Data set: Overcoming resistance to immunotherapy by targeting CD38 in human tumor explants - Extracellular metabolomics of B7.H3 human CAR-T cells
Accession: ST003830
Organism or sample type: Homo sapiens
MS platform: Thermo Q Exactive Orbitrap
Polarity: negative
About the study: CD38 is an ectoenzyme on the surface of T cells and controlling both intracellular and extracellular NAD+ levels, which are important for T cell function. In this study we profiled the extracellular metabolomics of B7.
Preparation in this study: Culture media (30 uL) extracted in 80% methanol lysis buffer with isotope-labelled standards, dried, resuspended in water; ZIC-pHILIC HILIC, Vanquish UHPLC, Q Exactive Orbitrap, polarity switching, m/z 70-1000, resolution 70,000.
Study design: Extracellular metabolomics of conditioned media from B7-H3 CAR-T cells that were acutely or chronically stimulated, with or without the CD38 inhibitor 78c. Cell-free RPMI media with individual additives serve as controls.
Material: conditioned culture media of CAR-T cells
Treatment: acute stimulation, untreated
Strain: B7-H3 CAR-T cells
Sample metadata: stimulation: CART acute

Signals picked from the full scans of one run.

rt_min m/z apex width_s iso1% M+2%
8.51 238.007 8.4e5 11 - -
8.51 135.012 6.1e5 7 - -
8.51 201.801 5.2e5 7 - -
8.51 245.125 4.3e5 14 - -
8.53 351.054 1.5e6 8 - -
8.53 136.891 9.7e5 14 - -
8.53 163.015 6.9e5 13 - -
8.53 194.985 6.5e5 8 - -
8.53 343.033 5.6e5 9 - -
8.53 222.998 5.5e5 9 - -
8.53 101.004 5.5e5 7 - -
8.53 244.966 5.2e5 7 - -
8.53 332.042 5.0e5 13 - -
8.53 304.047 4.8e5 10 - -
8.53 194.996 3.8e5 9 - -
8.53 162.968 3.4e5 7 - -
8.53 160.991 2.3e5 12 - -
8.54 349.038 2.4e6 8 - -
8.54 341.018 2.3e6 8 - -
8.54 271.066 1.7e6 8 - -
8.54 313.022 1.3e6 7 - -
8.54 161.026 8.6e5 8 - -
8.54 164.836 5.5e5 10 - -
8.54 191.036 4.9e5 15 - -
8.54 301.077 3.8e5 7 - -
8.56 293.068 2.0e6 10 - -
8.56 160.842 1.9e6 10 - -
8.56 277.037 1.7e6 11 - -
8.56 247.026 1.1e6 7 - -
8.56 233.047 1.0e6 8 - -
8.56 343.051 5.7e5 9 - -
8.56 317.031 5.5e5 14 - -
8.56 276.040 5.3e5 9 - -
8.56 414.084 4.8e5 10 - -
8.56 164.031 4.5e5 10 - -
8.56 383.026 4.3e5 9 - -
8.56 283.263 3.3e5 38 - -
8.58 266.998 1.8e6 16 - -
8.58 220.983 1.7e6 10 - -
8.58 290.056 1.3e6 6 - -
8.58 369.013 1.2e6 8 - -
8.58 449.074 1.2e6 6 - -
8.58 203.036 1.0e6 6 - -
8.58 305.032 9.3e5 8 - -
8.58 189.021 6.5e5 15 - -
8.58 222.980 5.9e5 13 - -
8.58 292.071 5.6e5 9 - -
8.58 325.058 5.6e5 9 - -
8.58 76.763 4.7e5 6 - -
8.58 195.051 3.2e5 20 - -
8.60 363.037 1.9e6 7 - -
8.60 315.092 1.7e6 7 - -
8.60 162.839 1.5e6 14 - -
8.60 495.096 1.3e6 6 - -
8.60 477.068 1.1e6 7 - -
8.60 447.061 1.1e6 6 - -
8.60 228.993 1.0e6 9 - -
8.60 531.136 8.9e5 6 - -
8.60 246.056 8.2e5 16 - -
8.60 467.101 7.6e5 5 - -
8.60 419.066 6.8e5 6 - -
8.60 391.068 6.3e5 8 - -
8.60 247.062 5.8e5 9 - -
8.60 497.112 5.8e5 6 - -
8.60 362.041 5.3e5 7 - -
8.60 231.031 4.1e5 5 - -
8.60 112.999 4.0e5 7 - -
8.60 187.042 3.6e5 10 - -
8.60 298.020 3.5e5 7 - -
8.60 448.077 2.9e5 13 - -
8.62 226.996 2.5e6 10 - -
8.62 369.120 1.4e6 7 - -
8.62 137.035 1.1e6 7 - -
8.62 185.009 8.6e5 10 - -
8.62 449.028 6.1e5 7 - -
8.62 511.127 5.2e5 5 - -
8.62 199.024 4.2e5 7 - -
8.62 263.040 4.0e5 14 - -
8.62 344.975 3.9e5 5 - -
8.62 130.014 3.5e5 6 - -
8.64 262.056 2.1e6 6 - -
8.64 245.043 1.3e6 8 - -
8.64 455.047 5.7e5 6 - -
8.64 538.125 5.5e5 6 - -
8.64 447.031 5.4e5 6 - -
8.64 245.077 5.1e5 7 - -
8.64 138.875 5.1e5 8 - -
8.64 190.072 4.6e5 7 - -
8.64 281.050 3.9e5 10 - -
8.64 152.883 3.6e5 9 - -
8.64 201.017 3.3e5 7 - -
8.66 280.103 2.5e6 8 - -
8.66 318.010 1.7e6 13 - -
8.66 282.033 1.6e6 8 - -
8.66 309.045 1.3e6 10 - -
8.66 275.053 1.3e6 18 - -
8.66 279.072 1.2e6 15 - -
8.66 471.078 1.0e6 7 - -
8.66 361.006 9.5e5 16 - -
8.66 539.122 9.0e5 5 - -
8.66 507.055 8.1e5 7 - -
8.66 331.066 5.4e5 6 - -
8.66 136.877 5.0e5 7 - -
8.66 402.085 4.9e5 8 - -
8.66 132.886 4.8e5 10 - -
8.66 551.104 4.2e5 7 - -
8.66 230.012 3.2e5 6 - -
8.66 425.063 3.1e5 5 - -
8.66 404.084 2.9e5 6 - -
8.68 261.071 3.7e5 9 - -
8.68 320.062 3.7e5 11 - -
8.70 130.889 1.0e6 10 - -
8.70 405.078 5.8e5 21 - -
8.70 203.103 5.0e5 9 - -
8.72 217.017 1.4e6 18 - -
8.72 95.014 4.8e5 10 - -
8.72 286.911 4.1e5 8 - -
8.74 290.088 2.6e6 14 - -
8.74 116.007 8.8e5 14 - -
8.74 128.892 8.1e5 11 - -
8.74 128.040 7.0e5 8 - -
8.74 292.103 6.4e5 9 - -
8.74 198.025 4.2e5 13 - -
8.74 110.899 4.0e5 11 - -
8.74 97.029 2.9e5 11 - -
8.76 291.035 1.8e6 8 - -
8.76 326.064 1.7e6 15 - -
8.76 285.025 9.0e5 11 - -
8.76 228.064 8.8e5 11 - -
8.77 129.055 1.6e6 26 - -
8.77 112.999 1.5e6 16 - -
8.77 332.066 1.4e6 10 - -
8.77 162.842 8.0e5 10 - -
8.77 214.012 7.4e5 14 - -
8.79 222.991 1.3e6 9 - -
8.79 164.839 1.0e6 5 - -
8.79 234.061 8.2e5 22 - -
8.79 178.975 6.5e5 9 - -
8.81 208.934 1.9e6 9 - -
8.81 259.045 1.9e6 14 - -
8.81 128.040 1.3e6 6 - -
8.81 159.030 1.2e6 29 - -
8.81 198.982 1.1e6 10 - -
8.81 233.043 8.5e5 11 - -
8.81 102.019 8.1e5 8 - -
8.81 96.922 5.9e5 30 - -
8.81 112.988 5.1e5 15 - -
8.81 138.019 5.1e5 25 - -
8.81 156.030 4.6e5 14 - -
8.81 235.040 4.6e5 9 - -
8.81 158.046 4.4e5 21 - -
8.81 96.971 4.4e5 9 - -
8.81 175.024 4.0e5 10 - -
8.83 72.943 1.7e6 14 - -
8.83 363.037 1.7e6 8 - -
8.83 231.051 1.6e6 10 - -
8.83 187.024 1.5e6 10 - -
8.83 128.030 1.3e6 14 - -
8.83 391.032 1.2e6 7 - -
8.83 280.049 9.1e5 14 - -
8.83 114.019 8.9e5 16 - -
8.83 210.931 7.6e5 14 - -
8.85 215.049 2.0e6 17 - -
8.85 215.115 1.9e6 18 - -
8.85 291.071 1.3e6 13 - -
8.85 166.009 1.2e6 14 - -
8.85 237.061 1.0e6 13 - -
8.85 70.946 9.0e5 14 - -
8.85 383.046 7.8e5 7 - -
8.85 128.073 4.6e5 13 - -
8.85 91.740 3.8e5 24 - -
8.87 199.019 1.8e6 21 - -
8.87 212.020 1.8e6 11 - -
8.87 176.042 1.7e6 9 - -
8.87 123.061 1.6e6 10 - -
8.87 116.035 1.3e6 16 - -
8.87 178.051 1.2e6 23 - -
8.87 237.124 1.2e6 15 - -
8.87 755.977 1.0e6 7 - -
8.87 293.051 9.4e5 47 - -
8.87 262.064 8.6e5 30 - -
8.87 74.025 8.3e5 13 - -
8.87 216.944 8.3e5 16 - -
8.87 213.017 5.8e5 13 - -
8.87 366.120 5.7e5 15 - -
8.87 245.958 4.9e5 13 - -
8.87 103.999 4.4e5 10 - -
8.87 559.132 4.3e5 9 - -
8.87 74.940 3.9e5 14 - -
8.89 174.045 2.3e6 9 - -
8.89 158.082 2.1e6 18 - -
8.89 242.051 2.1e6 10 - -
8.89 801.834 1.3e6 16 79 -
8.89 334.125 1.3e6 7 - -
8.89 155.059 1.1e6 15 - -
8.89 241.029 1.1e6 10 - -
8.89 166.038 1.0e6 7 - -
8.89 155.011 1.0e6 24 - -
8.89 125.001 9.9e5 19 - -
8.89 190.039 9.8e5 11 - -
